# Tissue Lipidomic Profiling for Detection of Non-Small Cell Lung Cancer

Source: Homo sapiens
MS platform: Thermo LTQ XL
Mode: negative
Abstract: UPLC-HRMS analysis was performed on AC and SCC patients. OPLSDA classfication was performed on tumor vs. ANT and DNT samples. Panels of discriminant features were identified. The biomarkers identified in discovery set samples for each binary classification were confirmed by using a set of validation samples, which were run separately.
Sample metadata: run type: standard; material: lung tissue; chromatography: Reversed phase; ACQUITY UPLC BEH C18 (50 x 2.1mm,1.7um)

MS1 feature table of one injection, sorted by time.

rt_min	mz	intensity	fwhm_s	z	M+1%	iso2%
0.14	176.0346	2.3e4	7	-	-	-
0.14	200.0571	1.6e4	10	-	-	-
0.16	217.8357	2.3e4	15	-	-	-
0.16	221.0298	1.7e4	13	-	-	-
0.18	127.0379	1.9e4	11	-	-	-
0.19	220.0486	2.0e4	8	-	-	-
0.19	198.0305	1.9e4	12	-	-	-
0.22	279.0100	2.3e4	13	-	-	-
0.22	176.9787	2.0e4	10	-	-	-
0.22	201.9253	1.8e4	8	-	-	-
0.24	237.0784	2.1e4	12	-	-	-
0.24	129.0124	1.6e4	10	-	-	-
0.26	213.0777	2.3e4	12	-	-	-
0.26	250.9649	2.2e4	10	-	-	-
0.26	253.0447	2.0e4	18	-	-	-
0.26	292.9680	2.0e4	9	-	-	-
0.26	162.0482	1.8e4	12	-	-	-
0.26	298.9576	1.8e4	8	-	-	-
0.26	179.0350	1.6e4	15	-	-	-
0.27	125.8992	3.9e4	26	-	-	-
0.27	145.0034	2.1e4	11	-	-	-
0.27	198.0780	1.9e4	12	-	-	-
0.27	192.9283	1.8e4	9	-	-	-
0.27	328.8643	1.4e4	11	-	-	-
0.29	225.0781	2.3e4	8	-	-	-
0.29	255.0720	2.0e4	13	-	-	-
0.29	205.0251	1.9e4	21	-	-	-
0.29	331.0666	1.8e4	14	-	-	-
0.29	304.8183	1.6e4	11	-	-	-
0.29	189.9310	1.5e4	14	-	-	-
0.31	134.0237	2.6e4	9	-	-	-
0.31	187.0144	2.5e4	69	-	-	-
0.31	210.0781	2.4e4	19	-	-	-
0.31	216.9971	2.4e4	7	-	-	-
0.31	236.1054	2.3e4	14	-	-	-
0.31	198.0667	2.0e4	6	-	-	-
0.31	215.1286	1.6e4	12	-	-	-
0.33	213.0415	2.7e4	20	-	-	-
0.33	315.7345	2.5e4	20	-	-	-
0.33	341.0496	1.9e4	15	-	-	-
0.33	207.0308	1.7e4	12	-	-	-
0.35	143.0352	4.3e4	14	-	-	-
0.35	239.0577	2.0e4	19	-	-	-
0.37	361.0570	2.5e4	21	-	-	-
0.37	298.9436	2.0e4	9	-	-	-
0.37	327.0716	2.0e4	18	-	-	-
0.41	201.8476	4.0e4	9	-	-	-
0.41	295.0131	2.7e4	59	-	-	-
0.43	175.8277	4.3e4	5	-	-	-
0.43	219.0511	2.1e4	8	-	-	-
0.43	218.0467	1.9e4	7	-	-	-
0.45	121.9429	5.0e4	6	-	-	-
0.45	130.9913	4.0e4	8	-	-	-
0.45	221.0821	2.1e4	13	-	-	-
0.45	222.0780	1.8e4	8	-	-	-
0.47	258.1711	5.3e4	5	-	-	-
0.47	278.0933	4.8e4	6	-	-	-
0.47	238.9317	4.1e4	11	-	-	-
0.49	471.9835	5.0e4	8	-	-	-
0.49	135.0441	4.5e4	7	-	-	-
0.49	251.0959	4.5e4	5	-	-	-
0.49	125.0345	3.5e4	20	-	-	-
0.49	272.1874	3.5e4	6	-	-	-
0.49	441.3340	3.4e4	5	-	-	-
0.49	224.0571	3.1e4	9	-	-	-
0.49	485.3608	3.0e4	6	-	-	-
0.49	201.1128	2.9e4	15	-	-	-
0.49	201.0771	2.8e4	14	-	-	-
0.49	215.1286	2.7e4	11	-	-	-
0.49	366.9406	2.7e4	6	-	-	-
0.49	144.0657	2.3e4	16	-	-	-
0.49	144.0445	2.3e4	11	-	-	-
0.51	225.1494	5.8e4	6	-	-	-
0.51	306.9194	4.5e4	8	-	-	-
0.51	327.1638	3.6e4	7	-	-	-
0.51	220.0486	3.0e4	13	-	-	-
0.51	307.1458	2.5e4	34	-	-	-
0.53	583.3581	5.7e4	6	-	-	-
0.53	567.3634	5.4e4	6	-	-	-
0.53	251.0599	5.4e4	5	-	-	-
0.53	166.0502	3.9e4	12	-	-	-
0.53	341.1794	3.9e4	6	-	-	-
0.53	541.2275	2.6e4	6	-	-	-
0.53	282.2077	2.1e4	5	-	-	-
0.55	516.3661	4.2e4	8	-	-	-
0.55	467.3502	4.0e4	6	-	-	-
0.55	357.0085	3.7e4	5	-	-	-
0.57	131.0351	5.6e4	7	-	-	-
0.57	285.2075	5.2e4	15	-	-	-
0.57	497.3968	3.7e4	7	-	-	-
0.57	395.2444	3.5e4	7	-	-	-
0.57	521.0949	3.5e4	5	-	-	-
0.57	162.0665	3.0e4	13	-	-	-
0.57	243.1603	2.8e4	6	-	-	-
0.57	451.3548	2.8e4	5	-	-	-
0.57	429.1250	2.6e4	5	-	-	-
0.57	253.0927	2.0e4	7	-	-	-
0.57	218.9820	1.8e4	8	-	-	-
0.57	205.0252	1.7e4	15	-	-	-
0.59	327.0342	5.5e4	5	-	-	-
0.59	325.0783	5.3e4	11	-	-	-
0.59	499.1723	5.2e4	6	-	-	-
0.59	405.0117	4.1e4	6	-	-	-
0.59	239.0590	3.1e4	13	-	-	-
0.61	549.3533	4.9e4	7	-	-	-
0.61	313.2390	4.1e4	18	-	-	-
0.61	187.9077	2.2e4	18	-	-	-
0.61	724.9108	2.0e4	9	-	-	-
0.63	387.2871	4.9e4	6	-	-	-
0.63	191.0457	3.6e4	27	-	-	-
0.63	439.0771	3.0e4	18	-	-	-
0.63	236.1053	2.7e4	31	-	-	-
0.63	124.0029	2.7e4	79	-	-	-
0.63	195.0309	2.2e4	12	-	-	-
0.63	471.0659	2.1e4	9	-	-	-
0.63	225.0613	2.0e4	9	-	-	-
0.65	131.0352	5.8e4	17	-	-	-
0.65	401.0530	4.4e4	7	-	-	-
0.65	708.5544	3.9e4	7	-	-	-
0.65	547.0181	3.8e4	5	-	-	-
0.65	414.9963	3.8e4	5	-	-	-
0.65	315.2544	3.1e4	7	-	-	-
0.65	175.8276	3.0e4	11	-	-	-
0.65	195.8104	2.6e4	8	-	-	-
0.65	455.0662	2.4e4	12	-	-	-
0.65	291.0340	2.3e4	13	-	-	-
0.67	197.8075	4.8e4	13	-	-	-
0.67	189.8575	4.5e4	24	-	-	-
0.67	139.0027	3.7e4	25	-	-	-
0.67	479.0306	3.5e4	5	-	-	-
0.67	234.1581	3.4e4	26	-	-	-
0.67	449.9698	3.2e4	6	-	-	-
0.67	225.9085	2.9e4	7	-	-	-
0.67	167.8360	2.5e4	11	-	-	-
0.67	468.0591	2.0e4	6	-	-	-
0.69	379.1566	4.7e4	7	-	-	-
0.69	323.1690	4.0e4	6	-	-	-
0.69	225.0360	3.8e4	22	-	-	-
0.69	447.1446	3.3e4	7	-	-	-
0.69	392.9306	3.1e4	53	-	-	-
0.69	166.0138	2.8e4	18	-	-	-
0.69	251.0231	2.4e4	37	-	-	-
0.69	255.8225	2.2e4	28	-	-	-
0.69	146.9377	2.1e4	10	-	-	-
0.71	143.0354	5.4e4	17	-	-	-
0.71	112.9812	4.7e4	17	-	-	-
0.71	201.8474	3.9e4	24	-	-	-
0.71	340.1303	3.1e4	18	-	-	-
0.71	221.0466	3.0e4	76	-	-	-
0.71	509.3968	2.8e4	5	-	-	-
0.71	240.8554	2.8e4	21	-	-	-
0.71	319.1955	2.8e4	11	-	-	-
0.71	247.8099	2.6e4	44	-	-	-
0.71	208.0623	2.3e4	25	-	-	-
0.71	135.0302	1.9e4	10	-	-	-
0.73	215.8374	4.0e4	99	-	-	-
0.73	238.8583	3.9e4	26	-	-	-
0.73	150.0300	3.0e4	155	-	-	-
0.73	141.8671	2.9e4	19	-	-	-
0.73	337.1850	2.4e4	7	-	-	-
0.73	196.0512	2.3e4	54	-	-	-
0.73	219.0091	2.2e4	21	-	-	-
0.73	221.9321	2.1e4	10	-	-	-
0.75	553.0494	4.2e4	6	-	-	-
0.75	475.0719	4.0e4	6	-	-	-
0.75	410.1627	3.5e4	7	-	-	-
0.75	271.9574	3.3e4	45	-	-	-
0.75	485.2799	3.3e4	9	-	-	-
0.75	266.7648	3.1e4	33	-	-	-
0.77	621.0372	5.0e4	6	-	-	-
0.77	667.3021	4.1e4	7	-	-	-
0.77	545.0553	3.9e4	6	-	-	-
0.77	378.1574	3.5e4	6	-	-	-
0.77	475.2589	3.2e4	5	-	-	-
0.77	542.0778	2.6e4	7	-	-	-
0.77	148.0143	2.5e4	22	-	-	-
0.79	296.9479	5.2e4	83	-	-	-
0.79	461.1599	3.5e4	9	-	-	-
0.79	295.9663	3.2e4	18	-	-	-
0.79	501.0150	3.0e4	6	-	-	-
0.79	152.0637	2.4e4	42	-	-	-
0.79	507.0616	2.3e4	9	-	-	-
0.79	521.0942	2.3e4	8	-	-	-
0.79	372.9019	1.9e4	19	-	-	-
0.81	278.0934	1.7e4	7	-	-	-
0.83	306.9382	3.6e4	61	-	-	-
0.83	561.0914	2.7e4	7	-	-	-
0.83	166.0403	2.4e4	20	-	-	-
0.83	221.0298	2.3e4	40	-	-	-
0.83	213.0416	2.2e4	11	-	-	-
0.83	190.0616	2.2e4	28	-	-	-
0.83	331.0665	2.1e4	13	-	-	-
0.83	255.0724	2.1e4	8	-	-	-
0.83	167.9850	2.0e4	17	-	-	-
0.83	297.0102	1.7e4	8	-	-	-
0.85	471.0584	4.8e4	7	-	-	-
0.85	681.3167	2.9e4	6	-	-	-
0.85	249.0785	2.7e4	41	-	-	-
0.85	147.0283	2.6e4	66	-	-	-
0.85	179.0348	2.1e4	11	-	-	-
0.87	407.1880	5.0e4	6	-	-	-
0.87	289.0126	4.5e4	71	-	-	-
0.87	395.2444	3.1e4	6	-	-	-
0.87	165.0298	2.8e4	13	-	-	-
0.87	424.1783	2.8e4	6	-	-	-
0.87	239.9494	2.1e4	20	-	-	-
0.87	171.1019	2.0e4	18	-	-	-
0.87	212.9105	2.0e4	7	-	-	-
0.87	212.0575	2.0e4	15	-	-	-
0.87	258.8440	1.8e4	9	-	-	-
0.87	233.9917	1.6e4	9	-	-	-
0.88	299.2594	3.8e4	8	-	-	-
0.88	475.1753	2.6e4	6	-	-	-
0.88	168.9050	2.5e4	57	-	-	-
0.88	455.0678	2.0e4	9	-	-	-
0.88	206.9675	2.0e4	6	-	-	-
0.88	355.0887	1.8e4	7	-	-	-
0.88	245.9837	1.8e4	19	-	-	-
0.90	417.1356	4.1e4	5	-	-	-
0.90	200.0461	3.1e4	119	-	-	-
0.90	213.0777	2.3e4	8	-	-	-
0.90	289.9371	2.2e4	20	-	-	-
0.90	159.8931	2.1e4	7	-	-	-
0.90	143.0704	1.9e4	8	-	-	-
0.90	177.0186	1.9e4	12	-	-	-
0.90	259.9340	1.8e4	19	-	-	-
0.92	206.0467	2.2e4	6	-	-	-
0.92	315.7343	1.9e4	25	-	-	-
0.92	153.0184	1.8e4	12	-	-	-
0.92	145.0034	1.8e4	14	-	-	-
0.92	253.0445	1.7e4	11	-	-	-
0.94	145.0509	5.4e4	8	-	-	-
0.94	549.0905	2.9e4	6	-	-	-
0.96	575.1069	5.1e4	6	1	47	-
0.96	695.0557	4.9e4	7	-	-	-
0.96	143.0353	4.4e4	15	-	-	-
0.96	627.0689	3.8e4	6	-	-	-
0.96	585.9814	2.5e4	7	-	-	-
0.96	201.1128	2.4e4	37	-	-	-
0.96	127.0025	2.4e4	11	-	-	-
0.96	205.0251	2.3e4	15	-	-	-
0.96	223.0455	2.2e4	34	-	-	-
0.96	175.0506	2.1e4	58	-	-	-
0.96	135.0441	2.0e4	37	-	-	-
0.96	136.8711	1.8e4	23	-	-	-
0.96	471.9840	1.6e4	15	-	-	-
0.98	298.9438	2.3e4	31	-	-	-
0.98	269.2127	1.9e4	14	-	-	-
0.98	280.9973	1.6e4	9	-	-	-
1.00	180.9229	4.9e4	66	-	-	-
1.00	112.9883	4.2e4	27	-	-	-
1.00	469.2848	2.7e4	6	-	-	-
1.00	397.0575	2.6e4	25	-	-	-
1.00	377.9113	2.3e4	58	-	-	-
1.00	212.0463	2.0e4	17	-	-	-
1.00	471.1306	2.0e4	15	-	-	-
1.00	138.0298	1.8e4	15	-	-	-
1.00	234.0782	1.4e4	6	-	-	-
1.02	125.8988	2.9e4	25	-	-	-
1.02	440.8895	2.4e4	18	-	-	-
1.02	648.9149	2.3e4	25	-	-	-
1.02	198.9661	2.0e4	13	-	-	-
1.02	183.0041	2.0e4	41	-	-	-
1.02	191.0568	2.0e4	21	-	-	-
1.02	237.0783	1.6e4	7	-	-	-
1.04	655.4231	3.3e4	7	-	-	-
1.04	168.0560	3.1e4	43	-	-	-
1.04	257.9546	2.8e4	17	-	-	-
1.04	214.8791	2.4e4	30	-	-	-
1.04	186.1130	2.0e4	26	-	-	-
1.06	151.0504	2.6e4	32	-	-	-
1.06	130.0499	2.1e4	70	-	-	-
1.06	198.0780	2.1e4	39	-	-	-
1.06	455.0676	2.0e4	15	-	-	-
1.06	145.0861	2.0e4	17	-	-	-
1.06	214.0619	2.0e4	19	-	-	-
1.06	158.0715	2.0e4	22	-	-	-
1.06	243.1797	1.9e4	6	-	-	-
1.06	232.0625	1.7e4	13	-	-	-
1.08	331.0664	2.3e4	15	-	-	-
1.08	160.8919	2.2e4	43	-	-	-
1.08	169.0863	2.2e4	15	-	-	-
1.08	308.0406	2.0e4	18	-	-	-
1.10	112.9811	5.0e4	15	-	-	-
1.10	112.9884	4.6e4	40	-	-	-
1.10	179.0354	2.3e4	8	-	-	-
1.10	236.0575	2.1e4	11	-	-	-
1.10	328.8644	1.7e4	23	-	-	-
1.12	134.9869	3.9e4	154	-	-	-
1.12	225.0614	2.7e4	22	-	-	-
1.12	127.0137	2.0e4	13	-	-	-
1.14	135.9699	2.6e4	53	-	-	-
1.14	290.0398	2.0e4	25	-	-	-
1.14	219.0089	2.0e4	20	-	-	-
1.14	176.0346	1.7e4	7	-	-	-
1.14	219.0516	1.7e4	25	-	-	-
1.14	206.0467	1.7e4	13	-	-	-
1.16	361.0570	2.9e4	45	-	-	-
1.16	182.9541	2.9e4	54	-	-	-
1.16	157.0109	2.8e4	11	-	-	-
1.16	167.9850	2.3e4	18	-	-	-
1.16	295.0823	2.1e4	12	-	-	-
1.16	187.9077	2.1e4	27	-	-	-
1.16	202.0618	2.1e4	13	-	-	-
1.16	521.0940	1.6e4	12	-	-	-
1.18	166.9072	5.1e4	104	-	-	-
1.18	221.0823	3.0e4	12	-	-	-
1.18	313.7366	2.4e4	18	-	-	-
1.18	295.0476	2.2e4	19	-	-	-
1.18	222.9843	1.7e4	17	-	-	-
1.18	190.0253	1.7e4	18	-	-	-
1.18	116.9273	1.6e4	7	-	-	-
1.20	112.9980	3.2e4	50	-	-	-
1.20	219.9342	3.1e4	89	-	-	-
1.20	258.9518	2.8e4	79	-	-	-
1.20	341.0496	2.6e4	50	-	-	-
1.20	240.8553	2.1e4	10	-	-	-
1.20	191.0568	2.1e4	11	-	-	-
1.20	291.0341	2.0e4	37	-	-	-
1.20	353.2009	2.0e4	8	-	-	-
1.22	160.0144	3.6e4	12	-	-	-
1.22	181.0622	2.8e4	12	-	-	-
1.22	127.0386	2.3e4	15	-	-	-
1.22	228.0806	2.3e4	8	-	-	-
1.22	148.0143	2.1e4	33	-	-	-
1.22	239.9495	1.9e4	17	-	-	-
1.22	146.9224	1.9e4	14	-	-	-
1.22	210.0415	1.7e4	15	-	-	-
1.24	121.0032	3.0e4	45	-	-	-
1.24	215.0570	2.7e4	35	-	-	-
1.24	182.9880	2.7e4	72	-	-	-
1.24	251.0231	2.4e4	64	-	-	-
1.24	213.0776	2.4e4	30	-	-	-
1.24	429.1086	2.1e4	9	-	-	-
1.24	226.9658	1.8e4	8	-	-	-
1.24	218.0469	1.7e4	7	-	-	-
1.24	221.9317	1.7e4	11	-	-	-
1.24	310.9662	1.6e4	13	-	-	-
1.24	226.0368	1.6e4	7	-	-	-
1.26	225.9085	2.9e4	38	-	-	-
1.26	172.9405	2.3e4	22	-	-	-
1.26	156.8940	2.2e4	17	-	-	-
1.26	150.0551	2.1e4	26	-	-	-
1.26	187.0507	1.9e4	15	-	-	-
1.28	170.0716	2.2e4	13	-	-	-
1.28	222.0419	2.1e4	39	-	-	-
1.28	264.9349	2.1e4	44	-	-	-
1.28	208.9767	2.0e4	6	-	-	-
1.30	741.1734	5.7e4	7	1	67	-
1.30	170.0463	2.7e4	78	-	-	-
1.30	487.0271	2.6e4	13	-	-	-
1.30	169.0148	2.5e4	15	-	-	-
1.30	125.0233	2.1e4	65	-	-	-
1.30	143.0703	1.9e4	15	-	-	-
1.30	292.9681	1.9e4	6	-	-	-
1.30	252.0389	1.7e4	13	-	-	-
1.30	508.8770	1.6e4	12	-	-	-
1.32	545.0770	4.4e4	15	-	-	-
1.32	625.1056	4.2e4	7	-	-	-
1.32	166.0139	2.4e4	21	-	-	-
1.32	649.1257	2.2e4	6	-	-	-
1.32	262.9785	2.1e4	15	-	-	-
1.34	372.9018	2.8e4	27	-	-	-
1.34	308.0406	2.7e4	18	-	-	-
1.34	178.0615	2.4e4	20	-	-	-
1.34	210.0781	2.3e4	8	-	-	-
1.34	455.0665	2.3e4	28	-	-	-
1.34	357.0991	2.2e4	31	-	-	-
1.34	225.0778	2.1e4	20	-	-	-
1.34	405.9066	2.0e4	7	-	-	-
1.34	135.0302	1.7e4	21	-	-	-
1.34	266.0398	1.7e4	27	-	-	-
1.34	280.9973	1.6e4	17	-	-	-
1.34	212.9105	1.5e4	8	-	-	-
1.36	711.1630	2.1e4	6	-	-	-
1.36	219.0515	1.6e4	21	-	-	-
1.36	237.0616	1.6e4	7	-	-	-
1.38	367.2646	2.1e4	21	-	-	-
1.38	232.0625	1.8e4	11	-	-	-
1.40	112.9805	4.9e4	13	-	-	-
1.40	181.0623	3.3e4	13	-	-	-
1.40	167.9027	3.1e4	61	-	-	-
1.40	195.0307	2.0e4	31	-	-	-
1.40	298.9439	1.9e4	11	-	-	-
1.40	214.0620	1.7e4	8	-	-	-
1.42	257.9546	2.6e4	19	-	-	-
1.42	103.0388	2.3e4	30	-	-	-
1.44	143.0353	4.1e4	34	-	-	-
1.44	315.7345	2.4e4	30	-	-	-
1.44	176.0347	2.4e4	18	-	-	-
1.44	228.0807	2.2e4	16	-	-	-
1.44	197.0824	2.1e4	13	-	-	-
1.44	266.7647	2.1e4	13	-	-	-
1.44	134.0237	2.1e4	31	-	-	-
1.44	185.0350	2.1e4	28	-	-	-
1.44	342.9477	2.0e4	33	-	-	-
1.44	245.9839	1.8e4	6	-	-	-
1.46	159.8931	2.6e4	11	-	-	-
1.46	289.9371	2.0e4	37	-	-	-
1.46	227.0573	2.0e4	18	-	-	-
